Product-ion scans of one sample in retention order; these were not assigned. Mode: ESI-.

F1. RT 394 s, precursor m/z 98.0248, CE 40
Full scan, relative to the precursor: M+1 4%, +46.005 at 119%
# m/z|rel_int
55.4468|11.94
67.8107|11.76
98.0246|100.00

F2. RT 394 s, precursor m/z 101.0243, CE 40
# m/z|rel_int
80.0880|100.00

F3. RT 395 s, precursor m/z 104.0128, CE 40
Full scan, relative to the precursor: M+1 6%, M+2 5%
# m/z|rel_int
104.0129|100.00

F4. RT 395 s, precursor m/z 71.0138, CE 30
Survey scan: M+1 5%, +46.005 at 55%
# m/z|rel_int
63.3238|13.62
71.0139|100.00

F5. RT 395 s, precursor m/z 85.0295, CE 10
# m/z|rel_int
84.9509|5.38
84.9906|100.00
85.0043|68.07
85.0295|47.19

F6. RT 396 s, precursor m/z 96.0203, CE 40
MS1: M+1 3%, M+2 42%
# m/z|rel_int
51.4133|2.51
70.4951|2.54
78.9591|8.33
87.7621|2.45
91.4129|2.45
96.0203|100.00

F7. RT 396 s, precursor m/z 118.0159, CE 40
# m/z|rel_int
66.0101|10.69
90.0099|35.55
100.9260|20.38
118.0159|100.00

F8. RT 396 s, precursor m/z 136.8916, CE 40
# m/z|rel_int
66.0100|5.76
93.0350|11.00
93.0457|73.73
100.0692|5.97
136.8916|100.00

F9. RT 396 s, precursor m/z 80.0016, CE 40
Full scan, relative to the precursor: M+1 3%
# m/z|rel_int
53.0872|2.51
75.4464|3.00
80.0017|100.00

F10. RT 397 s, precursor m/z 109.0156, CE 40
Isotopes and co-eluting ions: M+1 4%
# m/z|rel_int
66.0098|8.80
109.0158|100.00

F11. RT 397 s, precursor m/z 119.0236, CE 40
# m/z|rel_int
60.9752|10.44
66.0098|100.00
76.9701|88.46
77.0795|8.66
92.0135|18.76
93.0207|25.15
94.9812|14.41
95.0529|7.80
100.9869|8.46
101.9243|9.90

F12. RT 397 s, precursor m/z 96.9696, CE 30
# m/z|rel_int
78.9591|100.00
96.9699|67.04

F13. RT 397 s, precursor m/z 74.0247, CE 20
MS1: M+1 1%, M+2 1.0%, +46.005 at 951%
# m/z|rel_int
51.0212|2.86
74.0248|100.00

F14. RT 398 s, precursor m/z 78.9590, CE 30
# m/z|rel_int
78.9591|100.00
79.0179|1.34

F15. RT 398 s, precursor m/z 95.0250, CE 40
# m/z|rel_int
53.0236|6.26
76.9701|71.68
81.9683|7.04
95.0250|100.00

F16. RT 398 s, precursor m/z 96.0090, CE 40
# m/z|rel_int
55.0539|6.37
78.9594|20.32
96.0094|100.00

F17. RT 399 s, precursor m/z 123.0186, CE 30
# m/z|rel_int
79.9575|100.00
88.6586|45.43
97.8385|32.13
113.0082|38.92
121.1650|41.04

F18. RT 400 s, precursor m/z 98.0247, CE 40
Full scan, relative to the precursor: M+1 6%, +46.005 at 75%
# m/z|rel_int
57.9606|4.68
98.0248|100.00

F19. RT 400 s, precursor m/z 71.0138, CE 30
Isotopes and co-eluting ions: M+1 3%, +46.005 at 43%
# m/z|rel_int
65.3757|19.30
71.0139|100.00

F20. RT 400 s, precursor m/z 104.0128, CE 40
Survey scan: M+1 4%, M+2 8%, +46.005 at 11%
# m/z|rel_int
58.9985|6.22
86.6909|5.73
90.4618|7.65
100.6420|5.80
101.8055|4.97
104.0130|100.00

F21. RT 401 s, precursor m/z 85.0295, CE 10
# m/z|rel_int
57.0350|8.35
85.0296|100.00

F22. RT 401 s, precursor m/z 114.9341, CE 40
# m/z|rel_int
71.0138|52.83
84.9389|3.70
97.9314|17.70
101.8636|4.04
114.9342|100.00

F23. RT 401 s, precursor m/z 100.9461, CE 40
# m/z|rel_int
57.0349|6.23
74.8848|5.88
91.1260|5.38
100.9463|100.00

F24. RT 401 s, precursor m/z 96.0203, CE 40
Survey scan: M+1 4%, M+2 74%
# m/z|rel_int
76.0304|2.27
78.9592|8.10
96.0206|100.00

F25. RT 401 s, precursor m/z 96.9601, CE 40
# m/z|rel_int
78.9591|100.00
96.9605|32.45

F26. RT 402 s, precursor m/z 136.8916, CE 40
# m/z|rel_int
66.0097|2.77
72.9057|2.01
78.9592|2.67
93.0460|24.10
99.9261|3.88
136.8918|100.00

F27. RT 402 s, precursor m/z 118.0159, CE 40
# m/z|rel_int
66.0099|8.62
90.0099|32.07
100.9260|98.54
101.9241|4.62
118.0159|100.00

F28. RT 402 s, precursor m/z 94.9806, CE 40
# m/z|rel_int
76.9701|100.00
94.9807|72.17

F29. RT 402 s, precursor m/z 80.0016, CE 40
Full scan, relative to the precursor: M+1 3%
# m/z|rel_int
70.1040|2.62
80.0015|100.00

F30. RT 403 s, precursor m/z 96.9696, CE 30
# m/z|rel_int
78.9591|100.00
96.9699|66.46

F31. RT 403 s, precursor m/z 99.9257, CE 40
# m/z|rel_int
71.7627|6.27
99.9259|100.00

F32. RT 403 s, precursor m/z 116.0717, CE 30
# m/z|rel_int
99.9258|100.00
116.0717|66.75

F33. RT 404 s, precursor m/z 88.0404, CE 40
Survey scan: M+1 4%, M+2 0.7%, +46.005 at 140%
# m/z|rel_int
77.8623|2.75
88.0405|100.00

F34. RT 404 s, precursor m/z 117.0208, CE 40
# m/z|rel_int
99.9259|100.00
117.0207|11.30

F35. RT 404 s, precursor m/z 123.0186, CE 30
# m/z|rel_int
60.3917|14.47
79.9575|100.00
87.7049|16.50

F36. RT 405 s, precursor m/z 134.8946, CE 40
# m/z|rel_int
66.0098|13.34
75.0090|3.36
75.8815|0.58
92.0262|1.75
93.0208|5.11
99.9257|4.21
108.0318|6.89
108.0403|0.96
120.0218|1.03
134.8947|100.00

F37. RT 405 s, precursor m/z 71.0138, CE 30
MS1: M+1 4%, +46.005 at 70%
# m/z|rel_int
60.8327|19.13
71.0140|100.00

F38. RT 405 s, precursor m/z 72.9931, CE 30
# m/z|rel_int
72.9932|5.43
73.0295|100.00

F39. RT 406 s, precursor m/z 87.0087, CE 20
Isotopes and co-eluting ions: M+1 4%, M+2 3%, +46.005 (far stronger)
# m/z|rel_int
87.0035|100.00
87.0091|68.31
87.0455|20.14

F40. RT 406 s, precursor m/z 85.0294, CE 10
# m/z|rel_int
51.0160|14.35
85.0298|100.00

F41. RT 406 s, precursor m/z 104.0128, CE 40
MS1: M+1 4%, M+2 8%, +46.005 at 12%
# m/z|rel_int
76.1646|6.59
104.0129|100.00

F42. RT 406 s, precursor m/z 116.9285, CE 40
# m/z|rel_int
66.0098|5.13
90.0099|15.72
100.9259|100.00

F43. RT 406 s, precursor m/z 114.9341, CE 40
# m/z|rel_int
59.0134|1.32
71.0138|11.03
97.9314|23.30
114.9341|100.00

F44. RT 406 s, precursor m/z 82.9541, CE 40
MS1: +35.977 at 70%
# m/z|rel_int
60.0959|4.69
60.1204|4.61
73.4431|4.82
82.9542|100.00

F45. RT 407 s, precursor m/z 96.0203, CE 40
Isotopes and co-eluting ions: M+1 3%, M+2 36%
# m/z|rel_int
61.5816|2.68
62.3994|2.59
64.7241|2.65
74.5815|2.82
78.9591|9.50
96.0204|100.00

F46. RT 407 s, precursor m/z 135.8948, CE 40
# m/z|rel_int
65.0144|6.62
66.0099|19.70
93.0209|29.32
104.0176|5.11
109.0161|10.31
135.8949|100.00

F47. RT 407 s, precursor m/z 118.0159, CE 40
# m/z|rel_int
66.0099|3.93
90.0097|17.73
100.9260|100.00
118.0160|56.51

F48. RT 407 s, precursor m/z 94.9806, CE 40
# m/z|rel_int
66.0159|7.46
67.0303|12.87
76.9701|100.00
77.9225|7.64
94.9806|78.81

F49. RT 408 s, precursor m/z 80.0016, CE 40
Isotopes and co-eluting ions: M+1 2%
# m/z|rel_int
59.3565|2.96
80.0016|100.00

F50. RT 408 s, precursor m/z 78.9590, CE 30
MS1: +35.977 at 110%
# m/z|rel_int
55.1987|2.32
78.9591|100.00

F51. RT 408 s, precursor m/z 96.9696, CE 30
# m/z|rel_int
78.9591|100.00
96.9698|66.65

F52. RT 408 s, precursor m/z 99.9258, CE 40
# m/z|rel_int
80.8786|4.23
98.1903|3.91
99.9259|100.00

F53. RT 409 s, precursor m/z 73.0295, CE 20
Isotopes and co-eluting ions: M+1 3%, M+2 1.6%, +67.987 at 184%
# m/z|rel_int
52.6694|100.00

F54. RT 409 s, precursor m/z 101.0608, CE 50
# m/z|rel_int
100.8852|5.84
100.9263|14.67
100.9462|100.00
101.0608|36.28

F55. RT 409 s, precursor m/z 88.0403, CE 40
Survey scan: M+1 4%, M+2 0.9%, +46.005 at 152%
# m/z|rel_int
60.8158|3.01
88.0403|100.00

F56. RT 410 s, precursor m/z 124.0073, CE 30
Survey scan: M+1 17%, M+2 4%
# m/z|rel_int
76.0677|4.62
79.9574|28.56
124.0073|100.00

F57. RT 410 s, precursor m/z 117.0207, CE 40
# m/z|rel_int
99.9258|100.00
117.0206|12.20

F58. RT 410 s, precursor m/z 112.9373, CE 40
# m/z|rel_int
68.9956|20.65
79.9573|8.42
112.9373|100.00

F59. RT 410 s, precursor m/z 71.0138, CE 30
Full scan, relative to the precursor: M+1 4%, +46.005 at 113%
# m/z|rel_int
71.0138|100.00

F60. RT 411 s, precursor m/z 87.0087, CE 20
# m/z|rel_int
52.5787|13.20
53.8011|16.10
60.5343|14.76
87.0092|100.00

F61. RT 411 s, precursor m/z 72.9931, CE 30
# m/z|rel_int
72.9930|2.80
73.0295|100.00

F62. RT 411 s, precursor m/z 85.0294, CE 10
# m/z|rel_int
84.9515|17.60
84.9908|100.00
85.0044|81.15
85.0297|14.21

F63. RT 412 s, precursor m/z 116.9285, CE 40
# m/z|rel_int
66.0098|5.19
90.0098|22.25
100.9259|100.00

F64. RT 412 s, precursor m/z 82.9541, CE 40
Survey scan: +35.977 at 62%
# m/z|rel_int
56.7321|4.88
72.6033|4.86
82.9542|100.00

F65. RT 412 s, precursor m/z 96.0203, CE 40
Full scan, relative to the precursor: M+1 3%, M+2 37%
# m/z|rel_int
70.3223|2.68
75.3764|2.28
78.9591|7.40
96.0204|100.00

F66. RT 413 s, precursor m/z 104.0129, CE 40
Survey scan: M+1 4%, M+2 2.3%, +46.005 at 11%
# m/z|rel_int
51.7912|5.64
71.2626|5.61
104.0129|100.00

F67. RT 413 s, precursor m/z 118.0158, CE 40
# m/z|rel_int
66.0097|5.12
90.0098|24.62
100.9259|100.00
118.0159|79.73

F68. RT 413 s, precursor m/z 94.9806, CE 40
# m/z|rel_int
64.0430|8.92
76.9701|100.00
94.9807|86.47

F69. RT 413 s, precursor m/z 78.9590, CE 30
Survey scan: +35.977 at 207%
# m/z|rel_int
54.5535|2.38
61.4274|2.54
78.9591|100.00

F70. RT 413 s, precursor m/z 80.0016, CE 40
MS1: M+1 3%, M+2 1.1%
# m/z|rel_int
51.7478|2.31
56.7210|2.61
60.4667|2.32
80.0017|100.00

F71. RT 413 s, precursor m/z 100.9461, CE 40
# m/z|rel_int
52.0367|4.31
84.9506|4.25
100.9462|100.00

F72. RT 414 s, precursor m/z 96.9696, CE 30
# m/z|rel_int
78.9591|100.00
96.9698|74.41

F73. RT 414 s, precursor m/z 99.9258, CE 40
# m/z|rel_int
65.0479|4.00
99.9259|100.00

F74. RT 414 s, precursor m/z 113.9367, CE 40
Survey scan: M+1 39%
# m/z|rel_int
55.5171|9.06
57.5562|9.80
66.8682|8.54
87.2327|9.12
91.6562|9.41
103.7812|10.57
106.5343|8.83
113.9367|100.00

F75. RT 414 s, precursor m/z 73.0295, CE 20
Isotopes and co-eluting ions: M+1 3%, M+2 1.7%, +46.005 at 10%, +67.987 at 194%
# m/z|rel_int
51.1468|100.00

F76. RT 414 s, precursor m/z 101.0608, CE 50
# m/z|rel_int
84.9512|14.20
101.0607|100.00

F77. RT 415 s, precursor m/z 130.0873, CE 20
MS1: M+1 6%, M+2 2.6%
# m/z|rel_int
88.0399|3.56
130.0875|100.00

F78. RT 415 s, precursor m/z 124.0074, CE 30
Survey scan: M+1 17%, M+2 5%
# m/z|rel_int
79.9572|21.89
80.0967|4.14
97.9490|4.52
124.0074|100.00

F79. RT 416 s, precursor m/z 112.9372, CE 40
# m/z|rel_int
68.9959|8.64
79.9574|10.66
82.0768|0.69
100.0469|0.69
112.9374|100.00

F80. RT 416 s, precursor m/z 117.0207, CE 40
# m/z|rel_int
99.9259|100.00
117.0209|10.91

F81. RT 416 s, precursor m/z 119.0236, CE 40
# m/z|rel_int
66.0098|97.99
76.9701|100.00
92.0129|14.97
93.0210|17.60
94.9807|22.92
101.9239|90.25
106.1180|8.78

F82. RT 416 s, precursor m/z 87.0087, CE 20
# m/z|rel_int
74.0820|18.84
87.0091|100.00

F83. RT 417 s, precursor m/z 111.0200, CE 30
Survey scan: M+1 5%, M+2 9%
# m/z|rel_int
54.0120|8.94
59.9633|8.40
67.0191|39.92
74.1056|10.25
111.0203|100.00

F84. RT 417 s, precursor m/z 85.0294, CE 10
# m/z|rel_int
84.9512|19.56
84.9907|100.00
85.0043|79.69
85.0296|15.81

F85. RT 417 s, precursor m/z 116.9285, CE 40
# m/z|rel_int
66.0099|4.79
74.0247|3.74
90.0099|17.15
100.9260|100.00

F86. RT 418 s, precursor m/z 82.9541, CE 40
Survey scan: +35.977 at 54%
# m/z|rel_int
59.1819|3.63
64.2309|4.03
68.7813|3.97
82.9542|100.00

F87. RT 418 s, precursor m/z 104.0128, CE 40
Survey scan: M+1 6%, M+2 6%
# m/z|rel_int
55.9944|6.23
59.2152|4.90
65.2872|4.86
85.4717|5.26
90.8396|5.36
104.0130|100.00

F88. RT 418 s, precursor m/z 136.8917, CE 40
# m/z|rel_int
78.9592|3.40
79.9574|3.49
86.8631|1.94
93.0458|27.73
99.9259|3.30
136.8918|100.00

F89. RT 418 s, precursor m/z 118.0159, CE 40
# m/z|rel_int
66.0099|5.24
90.0098|18.77
100.9259|100.00
118.0158|57.82

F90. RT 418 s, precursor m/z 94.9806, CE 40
# m/z|rel_int
76.9701|100.00
76.9751|13.49
77.0315|9.33
77.8763|8.70
94.9808|79.25

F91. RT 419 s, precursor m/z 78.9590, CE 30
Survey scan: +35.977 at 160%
# m/z|rel_int
67.9942|2.51
68.4523|2.47
78.9591|100.00

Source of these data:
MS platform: Thermo Orbitrap Exploris 120
Run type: pooled QC
This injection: material: Colon; chromatography: HILIC; Premier ZHILIC column (2.1 × 100 mm, 1.7 μm)
Dataset: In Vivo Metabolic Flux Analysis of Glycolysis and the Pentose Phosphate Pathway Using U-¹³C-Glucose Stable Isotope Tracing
